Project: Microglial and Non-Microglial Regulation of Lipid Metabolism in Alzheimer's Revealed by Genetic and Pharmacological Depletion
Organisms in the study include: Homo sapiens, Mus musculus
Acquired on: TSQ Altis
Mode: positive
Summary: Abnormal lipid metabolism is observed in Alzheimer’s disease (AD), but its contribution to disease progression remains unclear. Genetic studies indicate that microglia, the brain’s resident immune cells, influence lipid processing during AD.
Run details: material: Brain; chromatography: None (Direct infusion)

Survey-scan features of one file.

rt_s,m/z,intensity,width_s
326,857.6,8.7e5,8
326,858.6,7.9e5,4
327,731.4,6.1e5,298
327,989.9,5.2e5,5
327,874.1,3.2e5,10
327,863.8,3.4e5,11
328,611.4,1.5e6,8
330,868.9,3.3e5,11
331,811.5,1.2e6,4
331,957.7,7.1e5,4
331,959.8,4.1e5,302
331,891.8,3.1e5,10
331,871.3,3.1e5,7
332,965.7,3.9e5,7
332,864.5,3.8e5,21
333,926.5,5.2e5,9
334,758.5,1.6e6,10
334,876.6,1.1e6,3
335,883.7,3.5e5,6
335,870.8,3.2e5,7
335,936.0,3.3e5,5
335,981.4,3.2e5,6
336,809.5,1.9e6,12
336,975.5,5.1e5,4
336,865.4,4.1e5,14
336,851.1,3.5e5,11
336,846.9,3.3e5,10
337,805.5,9.9e5,15
337,867.8,3.3e5,5
337,823.9,3.2e5,7
338,911.7,5.2e5,14
338,835.4,4.3e5,17
338,892.4,3.4e5,3
339,924.8,3.4e5,34
339,939.6,3.2e5,323
340,898.7,3.0e5,6
341,829.5,7.7e5,20
341,920.3,3.2e5,22
342,649.3,2.1e6,307
343,887.5,5.9e5,26
343,886.3,5.3e5,10
343,862.5,3.7e5,321
343,922.6,3.3e5,47
343,869.2,3.1e5,10
344,943.9,3.8e5,6
344,914.5,3.6e5,46
344,897.8,3.3e5,12
344,917.6,3.2e5,294
344,928.3,3.0e5,8
345,610.4,1.9e6,17
345,857.5,4.5e5,34
345,919.7,4.0e5,317
345,896.4,3.1e5,6
345,938.5,3.1e5,45
345,953.7,3.0e5,33
346,625.4,9.5e5,305
346,950.5,6.0e5,5
346,952.0,3.0e5,8
347,611.4,1.4e6,17
347,884.5,5.7e5,42
347,986.7,5.3e5,4
347,848.0,4.0e5,5
347,988.6,3.2e5,51
348,873.3,6.0e5,5
349,860.8,3.4e5,22
350,863.7,5.4e5,30
351,961.9,1.1e6,3
351,874.8,3.3e5,6
352,973.7,6.3e5,6
353,929.7,1.6e6,3
353,808.5,1.5e6,12
354,879.0,3.1e5,9
355,888.3,3.7e5,6
356,889.5,5.8e5,7
356,755.5,1.5e6,3
356,897.5,7.4e5,12
358,960.8,5.4e5,324
358,867.9,3.1e5,14
359,883.7,4.6e5,14
359,865.1,3.1e5,6
360,980.6,4.3e5,21
361,972.5,4.3e5,24
361,874.7,3.1e5,6
363,865.7,8.6e5,4
363,866.6,8.0e5,10
363,963.0,3.4e5,8
364,978.7,4.6e5,18
364,893.1,3.5e5,19
364,937.7,3.3e5,17
364,896.2,3.2e5,14
364,949.7,7.0e5,3
364,806.0,3.3e5,10
364,959.9,3.3e5,6
364,998.5,3.2e5,11
365,943.6,5.2e5,73
365,913.9,3.4e5,21
367,880.6,9.5e5,6
368,870.8,3.3e5,6
369,927.6,7.7e5,7
369,851.8,3.5e5,5
370,758.2,7.0e5,6
370,903.9,4.0e5,10
370,868.6,3.9e5,17
370,895.5,3.8e5,59
371,952.6,6.8e5,6
371,920.8,4.1e5,22
371,837.1,4.0e5,6
372,779.3,1.4e6,3
372,912.3,4.2e5,17
373,939.7,6.7e5,3
373,861.2,4.0e5,14
373,938.6,3.7e5,25
374,825.7,4.6e5,6
374,856.8,3.9e5,4
375,883.5,8.0e5,7
376,858.6,6.8e5,12
377,941.5,5.0e5,24
378,967.8,7.1e5,3
378,876.9,3.3e5,10
379,987.7,4.4e5,13
380,856.6,1.1e6,11
380,899.1,3.0e5,9
380,938.3,4.9e5,4
380,869.8,3.4e5,12
380,972.4,3.1e5,16
381,758.5,6.9e5,27
381,806.3,4.6e5,5
383,954.6,5.5e5,5
384,910.8,7.8e5,6
384,909.5,6.0e5,6
385,625.6,4.1e5,9
385,902.8,3.4e5,3
387,844.5,4.8e5,99
388,846.0,3.2e5,5
390,961.7,3.0e5,8
391,942.8,3.3e5,14
392,891.5,3.6e5,20
392,936.8,6.7e5,3
393,915.6,6.8e5,7
394,876.6,5.4e5,17
395,883.8,3.0e5,8
396,836.6,4.3e5,7
396,893.9,3.5e5,13
397,780.5,1.7e6,3
397,975.7,5.9e5,3
398,909.2,3.3e5,6
399,871.8,6.2e5,6
400,823.5,4.6e5,34
400,911.9,3.0e5,4
400,961.8,6.8e5,18
400,844.3,3.7e5,22
400,957.3,3.1e5,9
400,914.9,3.0e5,9
400,856.1,3.0e5,6
401,890.9,3.4e5,19
402,952.5,4.5e5,18
402,864.8,3.7e5,20
403,881.9,3.4e5,4
404,850.3,5.1e5,8
404,991.6,3.2e5,44
405,904.8,9.3e5,6
405,992.8,5.1e5,3
406,860.5,6.6e5,51
406,933.9,4.6e5,10
407,866.7,6.0e5,6
407,869.3,3.5e5,14
408,968.7,6.3e5,6
408,803.5,9.8e5,17
408,622.5,4.9e5,6
408,895.2,3.0e5,6
410,964.3,4.9e5,6
410,756.2,4.2e5,9
411,727.8,3.8e5,6
412,880.0,3.7e5,7
412,821.7,3.3e5,5
412,842.8,3.0e5,5
412,802.3,4.8e5,10
412,756.9,3.8e5,6
416,877.7,3.1e5,3
417,862.5,5.5e5,5
